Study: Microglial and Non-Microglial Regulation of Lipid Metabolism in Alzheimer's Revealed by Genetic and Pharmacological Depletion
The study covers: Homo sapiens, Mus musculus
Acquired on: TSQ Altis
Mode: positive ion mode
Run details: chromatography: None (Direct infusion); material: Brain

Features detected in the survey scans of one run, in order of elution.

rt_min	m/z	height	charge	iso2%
5.46	611.9	2.9e5	-	-
5.46	643.1	2.8e5	-	-
5.46	716.7	2.7e5	-	-
5.47	605.6	2.7e5	-	-
5.48	711.3	1.7e6	-	-
5.48	778.0	3.9e5	-	-
5.48	862.4	3.1e5	-	-
5.50	748.3	4.3e5	-	-
5.50	603.5	3.7e5	-	-
5.50	916.8	2.7e5	-	-
5.51	626.4	4.8e5	1	-
5.51	751.5	4.3e5	-	-
5.51	628.5	2.8e5	-	-
5.51	690.5	2.8e5	-	-
5.51	631.0	2.7e5	-	-
5.52	625.4	4.1e5	-	-
5.52	865.2	3.3e5	-	-
5.52	717.1	2.9e5	-	-
5.52	615.3	2.7e5	-	-
5.54	904.7	3.3e5	-	-
5.54	918.6	2.9e5	-	-
5.54	869.6	2.8e5	-	-
5.54	648.4	2.7e5	-	-
5.55	667.3	6.8e5	1	-
5.55	924.5	3.7e5	-	-
5.55	658.9	3.2e5	-	-
5.55	639.7	3.2e5	-	-
5.55	647.6	3.1e5	-	-
5.56	779.2	5.2e5	-	-
5.56	852.2	3.8e5	-	-
5.56	952.6	3.1e5	-	-
5.58	730.5	4.3e5	-	-
5.58	826.2	4.1e5	-	-
5.58	858.5	3.6e5	-	-
5.59	677.2	3.6e5	-	-
5.59	688.0	3.5e5	-	-
5.59	704.5	2.8e5	-	-
5.60	691.4	5.3e5	-	-
5.60	746.7	4.5e5	-	-
5.60	663.3	3.6e5	-	-
